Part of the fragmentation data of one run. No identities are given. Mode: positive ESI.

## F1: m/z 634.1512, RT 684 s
mass=111.1192;height=11 mass=217.0771;height=10 mass=224.0646;height=40 mass=268.9728;height=16
mass=275.8720;height=11 mass=285.0072;height=13 mass=285.9954;height=10 mass=287.0070;height=13
mass=297.0779;height=15 mass=300.0751;height=18 mass=301.0577;height=16 mass=357.0750;height=24
mass=358.0681;height=12 mass=369.1526;height=12 mass=372.1110;height=26 mass=373.1041;height=33
mass=373.2663;height=14 mass=374.0922;height=16 mass=376.0767;height=11 mass=588.6659;height=10
mass=631.3991;height=12 mass=634.1447;height=100

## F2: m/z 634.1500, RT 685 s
mass=117.0936;height=10 mass=118.0841;height=13 mass=157.1053;height=18 mass=203.1236;height=10
mass=225.0663;height=11 mass=226.0593;height=16 mass=281.9675;height=10 mass=283.0490;height=11
mass=284.8165;height=12 mass=299.0826;height=13 mass=337.2979;height=12 mass=342.0148;height=10
mass=357.0633;height=10 mass=358.0768;height=15 mass=371.1044;height=15 mass=372.0987;height=10
mass=373.1064;height=24 mass=444.2636;height=13 mass=449.1209;height=10 mass=595.8018;height=10
mass=631.4338;height=12 mass=634.1494;height=100

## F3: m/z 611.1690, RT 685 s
mass=80.9494;height=12 mass=87.0444;height=35 mass=127.0835;height=16 mass=168.0581;height=17
mass=177.0876;height=13 mass=178.0071;height=18 mass=223.0673;height=31 mass=225.0389;height=22
mass=284.0294;height=20 mass=285.0145;height=17 mass=297.0701;height=18 mass=299.0575;height=17
mass=300.0693;height=16 mass=355.0643;height=25 mass=356.0699;height=14 mass=371.1035;height=44
mass=382.7344;height=13 mass=445.0940;height=15 mass=500.7570;height=16 mass=575.4341;height=16
mass=609.3470;height=100 mass=609.4072;height=18

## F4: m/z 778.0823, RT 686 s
mass=175.9870;height=16 mass=225.9566;height=16 mass=230.9153;height=11 mass=254.2142;height=14
mass=282.2817;height=16 mass=286.9358;height=13 mass=314.8558;height=11 mass=371.1573;height=12
mass=408.0801;height=11 mass=408.9922;height=12 mass=409.9473;height=12 mass=497.2747;height=12
mass=537.7621;height=12 mass=562.9738;height=16 mass=580.0162;height=23 mass=683.8220;height=11
mass=693.9825;height=100 mass=695.0039;height=17 mass=704.4927;height=11 mass=715.5415;height=15
mass=734.9067;height=17 mass=736.0347;height=14

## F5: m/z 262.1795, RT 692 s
mass=83.0894;height=17 mass=115.9644;height=7 mass=161.0928;height=7 mass=171.8788;height=12
mass=173.0959;height=6 mass=176.0750;height=10 mass=189.0787;height=11 mass=205.1581;height=10
mass=230.8970;height=13 mass=238.8672;height=5 mass=246.9019;height=8 mass=259.8927;height=6
mass=262.1826;height=100

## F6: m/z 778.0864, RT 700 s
mass=149.0383;height=11 mass=165.0911;height=10 mass=223.0634;height=12 mass=289.0858;height=12
mass=296.9257;height=16 mass=315.9580;height=11 mass=325.0315;height=10 mass=331.1455;height=14
mass=341.3097;height=10 mass=344.1381;height=11 mass=377.2289;height=15 mass=429.9497;height=13
mass=555.7793;height=15 mass=561.9843;height=17 mass=579.9751;height=12 mass=633.7548;height=13
mass=693.9884;height=100 mass=694.9969;height=43 mass=736.0275;height=12 mass=737.0389;height=11
mass=738.0565;height=14 mass=755.9557;height=13

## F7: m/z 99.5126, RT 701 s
mass=83.9773;height=25 mass=88.0045;height=23 mass=89.0051;height=38 mass=90.9459;height=19
mass=92.9448;height=21 mass=96.0083;height=27 mass=97.0083;height=100

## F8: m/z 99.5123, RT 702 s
mass=74.9349;height=26 mass=76.9324;height=25 mass=87.0047;height=37 mass=88.0043;height=58
mass=97.0109;height=100 mass=98.0107;height=39

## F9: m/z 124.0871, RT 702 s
mass=115.9623;height=4 mass=124.0867;height=100

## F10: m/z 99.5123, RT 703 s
mass=87.0037;height=26 mass=88.0032;height=100 mass=89.0036;height=23 mass=97.0099;height=35

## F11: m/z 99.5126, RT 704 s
mass=88.0031;height=17 mass=96.0080;height=14 mass=97.0095;height=100 mass=97.9939;height=21

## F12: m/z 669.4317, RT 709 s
mass=87.0438;height=28 mass=108.0847;height=5 mass=200.1244;height=4 mass=203.1247;height=4
mass=247.0127;height=5 mass=258.1677;height=5 mass=287.1857;height=8 mass=332.0977;height=4
mass=343.2059;height=6 mass=349.2581;height=4 mass=455.2934;height=4 mass=463.0909;height=5
mass=538.2452;height=4 mass=559.8547;height=4 mass=586.5747;height=4 mass=645.5062;height=4
mass=652.3607;height=4 mass=666.4774;height=5 mass=666.7748;height=5 mass=666.9498;height=47
mass=667.4603;height=34 mass=669.4288;height=100

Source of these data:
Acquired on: maXis
Run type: blank
Dataset: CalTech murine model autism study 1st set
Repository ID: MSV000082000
